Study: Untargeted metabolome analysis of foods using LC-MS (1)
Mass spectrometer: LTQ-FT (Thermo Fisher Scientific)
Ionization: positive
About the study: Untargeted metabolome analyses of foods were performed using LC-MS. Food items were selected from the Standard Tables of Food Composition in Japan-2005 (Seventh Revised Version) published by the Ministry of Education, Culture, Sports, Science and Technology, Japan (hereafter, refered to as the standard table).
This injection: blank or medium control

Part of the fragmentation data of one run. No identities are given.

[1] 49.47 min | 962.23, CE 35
(632.22,35.6); (923.97,100.0)

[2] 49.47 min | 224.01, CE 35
(182.90,100.0); (200.73,16.4); (205.83,5.3); (207.13,24.9);
(215.70,3.2)

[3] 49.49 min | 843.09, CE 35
(636.06,100.0)

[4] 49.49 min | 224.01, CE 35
(182.87,100.0); (195.98,10.7); (200.99,18.1); (206.04,20.8);
(207.07,33.8)

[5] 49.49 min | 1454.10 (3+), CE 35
(1870.32,68.5); (1891.69,15.9); (1943.54,13.6); (1946.61,40.5);
(1947.45,34.6); (1951.19,27.6); (1964.19,27.7); (1972.65,87.8);
(1978.26,36.6); (1978.87,39.9); (1979.95,13.2); (1983.26,13.7);
(1990.36,20.0); (1993.46,24.3); (1994.10,100.0); (1995.55,33.7);
(1999.09,23.6); (1999.73,38.3)

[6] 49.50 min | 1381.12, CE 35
(403.42,52.5); (753.45,100.0); (1115.75,30.3)

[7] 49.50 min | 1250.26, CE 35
(379.22,32.7); (439.32,7.8); (578.22,8.5); (1104.52,100.0)

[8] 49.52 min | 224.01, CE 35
(98.76,4.5); (182.88,100.0); (188.29,6.8); (206.87,13.2)

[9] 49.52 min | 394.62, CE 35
(138.99,50.5); (265.36,75.1); (309.52,50.0); (340.41,45.9);
(347.50,100.0); (351.15,50.0)

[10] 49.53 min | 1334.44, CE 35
(681.27,100.0); (1259.79,80.9)

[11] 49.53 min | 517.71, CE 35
(358.12,31.5); (436.72,18.4); (479.72,96.8); (499.55,100.0)

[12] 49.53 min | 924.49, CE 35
(357.20,26.3); (895.93,100.0)

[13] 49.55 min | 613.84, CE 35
(427.35,53.6); (550.74,86.2); (566.97,81.6); (595.40,100.0);
(597.18,93.5)

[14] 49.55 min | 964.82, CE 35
(574.63,100.0); (864.27,85.3)

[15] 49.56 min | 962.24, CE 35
(413.14,23.2); (856.78,100.0)

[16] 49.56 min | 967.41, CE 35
(548.04,100.0); (840.78,27.4); (850.64,16.6)

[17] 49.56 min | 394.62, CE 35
(183.61,72.5); (199.02,14.2); (253.12,25.8); (265.40,29.2);
(323.26,13.3); (330.85,50.8); (362.79,46.5); (376.02,33.0);
(377.31,100.0)

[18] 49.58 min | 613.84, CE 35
(453.71,100.0)

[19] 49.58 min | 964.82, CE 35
(695.96,100.0); (882.16,22.5); (901.29,18.1); (910.88,11.3);
(920.75,55.0); (928.38,21.4); (934.77,80.3); (941.19,37.7)

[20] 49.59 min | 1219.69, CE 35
(1071.94,98.9); (1129.85,100.0)

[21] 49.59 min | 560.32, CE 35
(177.96,19.6); (220.99,9.3); (336.72,26.9); (371.30,24.2);
(558.77,100.0)

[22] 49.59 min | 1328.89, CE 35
(365.20,100.0); (584.14,93.4); (726.14,80.7)

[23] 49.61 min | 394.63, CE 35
(147.05,100.0); (376.23,57.0)

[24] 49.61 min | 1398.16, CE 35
(394.89,39.3); (418.08,91.9); (857.75,20.7); (905.50,81.5);
(1334.34,54.5); (1335.93,100.0)

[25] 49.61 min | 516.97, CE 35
(135.14,23.9); (337.46,16.7); (342.27,100.0); (444.88,29.3)

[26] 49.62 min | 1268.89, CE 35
(1026.07,10.6); (1160.39,12.2); (1243.70,100.0)

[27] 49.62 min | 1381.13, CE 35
(495.16,100.0); (509.25,100.0)

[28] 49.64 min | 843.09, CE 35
(795.45,76.3); (799.77,100.0)

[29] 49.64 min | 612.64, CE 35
(230.16,24.5); (423.00,39.9); (569.43,21.3); (594.13,100.0)

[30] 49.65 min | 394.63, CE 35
(121.19,25.6); (122.90,31.4); (147.03,16.6); (173.36,14.8);
(280.90,56.1); (331.13,27.5); (345.00,40.5); (357.24,54.4);
(359.12,100.0); (376.22,29.3); (377.32,35.8)

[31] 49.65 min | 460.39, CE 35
(161.18,83.6); (239.37,100.0); (415.57,56.2); (419.31,83.3);
(423.30,61.1); (442.32,76.3)

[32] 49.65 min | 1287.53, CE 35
(372.30,100.0)

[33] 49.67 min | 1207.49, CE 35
(727.60,100.0)

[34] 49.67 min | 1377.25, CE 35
(1285.10,100.0)

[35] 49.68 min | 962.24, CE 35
(791.40,47.5); (908.62,100.0)

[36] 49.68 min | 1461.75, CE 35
(1340.04,100.0)

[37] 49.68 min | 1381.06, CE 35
(1161.27,100.0)

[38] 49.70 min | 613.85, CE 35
(273.86,100.0)

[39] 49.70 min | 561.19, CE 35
(427.48,100.0)

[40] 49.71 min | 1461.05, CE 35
(523.78,11.9); (1441.19,100.0)

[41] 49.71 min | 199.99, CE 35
(79.11,11.5); (84.02,9.7); (96.96,8.4); (158.93,100.0);
(182.29,27.6)

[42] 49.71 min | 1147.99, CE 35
(615.88,100.0)

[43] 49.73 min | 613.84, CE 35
(216.08,65.4); (311.17,25.0); (427.81,47.9); (505.23,23.4);
(580.03,25.0); (595.74,27.0); (603.63,20.3); (605.57,100.0)

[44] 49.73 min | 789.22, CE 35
(603.68,100.0); (658.62,64.0); (717.02,42.0); (745.08,50.6)

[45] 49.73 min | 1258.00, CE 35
(482.14,100.0); (1153.89,99.6); (1225.80,99.7)

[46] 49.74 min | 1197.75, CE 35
(618.14,45.2); (1143.67,100.0)

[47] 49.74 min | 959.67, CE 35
(576.25,100.0); (617.68,17.1); (811.71,57.2); (941.61,42.0);
(948.34,17.0)

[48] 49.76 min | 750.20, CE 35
(485.94,92.3); (731.82,100.0); (750.54,92.6)

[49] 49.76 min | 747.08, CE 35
(392.39,63.8); (728.56,100.0)

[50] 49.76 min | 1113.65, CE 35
(417.59,100.0); (469.24,20.5); (728.69,44.7); (1043.60,28.0)

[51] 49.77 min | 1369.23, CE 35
(524.60,100.0); (1208.67,80.7)

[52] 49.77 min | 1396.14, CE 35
(1344.79,100.0)

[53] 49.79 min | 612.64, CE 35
(518.89,77.5); (594.21,45.7); (595.48,100.0)

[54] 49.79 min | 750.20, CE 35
(333.85,59.4); (429.03,50.3); (652.77,54.8); (714.14,100.0)

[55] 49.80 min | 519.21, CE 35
(183.48,26.8); (217.33,31.7); (298.85,8.7); (335.33,15.9);
(474.24,12.4); (482.75,23.6); (501.20,45.0); (506.13,100.0);
(510.55,77.6)

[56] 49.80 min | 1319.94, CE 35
(1155.12,100.0); (1175.64,44.7); (1289.54,10.5); (1295.62,17.9)

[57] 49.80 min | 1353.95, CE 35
(388.27,56.5); (1335.93,100.0)

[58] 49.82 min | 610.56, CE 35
(267.01,50.7); (518.13,100.0); (547.62,22.9)

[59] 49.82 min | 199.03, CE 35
(81.94,10.9); (83.04,10.6); (95.11,28.1); (96.98,15.7);
(109.97,19.0); (110.95,58.7); (112.08,21.2); (121.03,13.9);
(128.09,14.1); (142.20,13.5); (152.92,6.8); (154.96,9.6);
(158.00,100.0); (163.11,19.5); (171.06,12.8); (178.85,41.3);
(180.95,39.7); (199.07,38.7)

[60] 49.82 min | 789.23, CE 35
(603.60,100.0); (771.98,85.3)

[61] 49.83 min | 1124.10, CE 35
(430.29,100.0)

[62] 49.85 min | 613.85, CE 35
(327.06,50.0); (502.95,100.0)

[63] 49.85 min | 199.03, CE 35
(82.89,8.0); (86.00,20.3); (94.90,26.2); (96.91,45.2);
(107.03,14.6); (110.29,21.8); (142.29,16.0); (157.97,41.5);
(162.91,12.7); (181.21,100.0)

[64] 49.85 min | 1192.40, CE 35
(563.74,100.0); (812.23,49.6); (1091.10,25.7)

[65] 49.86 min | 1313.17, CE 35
(357.11,62.5); (441.57,100.0); (1234.72,72.7)

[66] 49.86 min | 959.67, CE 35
(470.57,29.1); (512.44,19.9); (624.70,62.7); (665.57,57.9);
(801.27,100.0); (927.50,19.9)

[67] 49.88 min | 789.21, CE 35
(380.07,86.5); (727.72,72.8); (732.04,100.0)

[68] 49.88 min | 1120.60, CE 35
(452.29,13.5); (692.78,100.0); (964.13,23.3); (980.47,82.4)

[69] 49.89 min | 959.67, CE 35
(296.66,12.4); (839.08,100.0); (899.34,93.9)

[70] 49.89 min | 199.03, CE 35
(78.92,19.7); (82.89,15.1); (84.07,9.6); (85.92,10.6);
(96.77,45.5); (100.03,14.4); (107.01,12.4); (108.15,7.7);
(110.82,23.0); (121.06,19.1); (124.83,12.5); (129.09,10.1);
(154.92,7.4); (157.95,100.0); (163.02,9.2); (181.04,38.5);
(182.19,10.5); (198.70,7.7)

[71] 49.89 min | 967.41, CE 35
(897.29,100.0); (930.10,66.8)

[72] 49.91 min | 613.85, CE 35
(352.39,100.0); (441.00,34.4); (517.11,95.2)

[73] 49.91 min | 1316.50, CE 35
(593.28,17.5); (845.62,100.0); (1149.25,40.3)

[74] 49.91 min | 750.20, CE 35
(628.23,100.0)
